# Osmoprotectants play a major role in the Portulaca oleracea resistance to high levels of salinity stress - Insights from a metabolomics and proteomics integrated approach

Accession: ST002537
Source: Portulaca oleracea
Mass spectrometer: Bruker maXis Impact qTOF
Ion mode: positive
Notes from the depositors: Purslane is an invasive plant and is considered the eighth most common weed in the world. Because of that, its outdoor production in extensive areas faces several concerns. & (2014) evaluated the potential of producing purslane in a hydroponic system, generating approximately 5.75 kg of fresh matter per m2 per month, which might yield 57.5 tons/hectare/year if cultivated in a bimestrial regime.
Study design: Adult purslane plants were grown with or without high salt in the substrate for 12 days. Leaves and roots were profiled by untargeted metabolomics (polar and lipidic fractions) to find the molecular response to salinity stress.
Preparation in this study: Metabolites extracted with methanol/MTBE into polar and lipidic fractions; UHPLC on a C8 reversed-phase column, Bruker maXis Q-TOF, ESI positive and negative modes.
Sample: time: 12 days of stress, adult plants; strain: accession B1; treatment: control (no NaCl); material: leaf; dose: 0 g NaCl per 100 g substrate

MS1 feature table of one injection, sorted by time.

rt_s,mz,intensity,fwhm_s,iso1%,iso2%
1089,495.833,8.8e2,10,-,-
1089,523.866,1.3e3,22,52,-
1089,539.786,1.2e3,6,-,-
1089,522.599,1.2e3,11,-,-
1089,930.850,9.2e2,9,-,-
1089,720.192,9.0e2,18,-,-
1089,438.380,7.8e2,5,-,-
1090,780.559,9.2e2,10,-,-
1090,839.103,1.0e3,11,-,-
1090,984.209,1.0e3,14,-,-
1090,855.623,7.9e2,10,-,-
1090,433.333,7.9e2,6,-,-
1091,739.203,1.0e3,3,-,-
1091,940.836,8.8e2,8,-,-
1091,867.623,8.2e2,12,-,-
1091,356.910,1.2e3,87,-,-
1091,377.328,8.7e2,10,-,-
1092,926.166,1.1e3,20,-,-
1092,681.496,9.3e2,11,-,-
1092,871.769,8.8e2,10,-,-
1092,752.040,7.9e2,7,-,-
1093,795.702,1.5e3,9,67,-
1093,859.718,8.9e2,6,-,-
1093,954.689,8.4e2,6,-,-
1094,372.321,1.5e3,25,-,-
1094,864.805,1.2e3,17,-,-
1094,505.857,9.2e2,3,-,-
1094,495.833,8.0e2,4,-,-
1095,654.332,9.1e2,5,-,-
1095,378.901,9.0e2,15,-,-
1095,470.333,8.4e2,4,-,-
1095,810.083,8.4e2,9,-,-
1095,558.249,8.2e2,5,-,-
1095,306.895,1.4e3,26,-,-
1095,410.388,1.1e3,27,-,-
1095,700.845,9.5e2,5,-,-
1096,966.822,1.8e3,20,-,-
1096,709.592,1.5e3,19,73,-
1096,778.237,1.0e3,2,-,-
1096,316.870,8.0e2,4,-,-
1097,664.466,9.6e2,30,-,-
1097,361.029,8.9e2,14,-,-
1097,987.750,1.0e3,15,-,-
1098,344.229,8.7e2,13,-,-
1098,326.887,8.4e2,2,-,-
1098,969.771,1.4e3,22,-,-
1098,430.914,1.1e3,11,-,-
1098,955.189,7.8e2,10,-,-
1099,897.146,1.0e3,27,-,-
1100,438.381,8.7e2,5,-,-
1100,720.192,7.8e2,6,-,-
1101,304.898,1.1e3,56,-,-
1102,430.246,1.1e3,15,-,-
1103,461.366,9.0e2,9,-,-
1103,970.773,1.3e3,18,-,-
1103,297.879,1.2e3,10,-,-
1104,712.553,8.2e2,7,-,-
1105,933.792,1.1e3,21,-,-
1106,930.843,9.4e2,15,-,-
1107,950.770,1.4e3,16,60,-
1107,322.916,7.8e2,9,-,-
1108,453.786,9.0e2,8,-,-
1108,486.307,8.7e2,7,-,-
1108,300.896,1.7e3,20,-,-
1109,587.360,1.0e3,33,-,-
1110,441.299,7.8e2,10,-,-
1111,368.883,8.6e2,13,-,-
1111,623.033,1.1e3,88,-,-
1112,388.255,8.6e2,3,-,-
1113,362.927,9.9e2,8,-,-
1113,513.844,8.2e2,6,-,-
1115,306.853,1.8e3,33,-,-
1117,322.828,9.5e2,12,-,-
1117,404.822,1.1e3,18,-,-
1117,448.352,8.0e2,2,-,-
1119,322.916,9.4e2,11,-,-
1119,485.813,8.2e2,9,-,-
1120,495.834,1.3e3,75,-,-
1120,524.864,9.2e2,7,-,-
1121,510.852,7.7e2,3,-,-
1121,316.870,9.8e2,21,-,-
1122,473.829,8.0e2,2,-,-
1123,513.844,1.6e3,2,-,-
1123,388.256,1.3e3,38,-,-
1124,453.786,1.1e3,27,-,-
1124,426.805,1.1e3,13,-,-
1125,315.154,9.3e2,6,-,-
1127,558.251,9.5e2,9,-,-
1127,368.886,7.8e2,4,-,-
1127,481.819,8.0e2,4,-,-
1128,300.846,9.3e2,13,-,-
1129,404.823,1.1e3,9,-,-
1129,297.244,8.6e2,5,-,-
1129,362.927,8.7e2,5,-,-
1129,490.811,8.0e2,3,-,-
1130,586.360,8.0e2,2,-,-
1130,356.911,8.1e2,14,-,-
1131,372.321,1.1e3,26,-,-
1131,393.299,8.5e2,11,-,-
1132,430.245,7.9e2,20,-,-
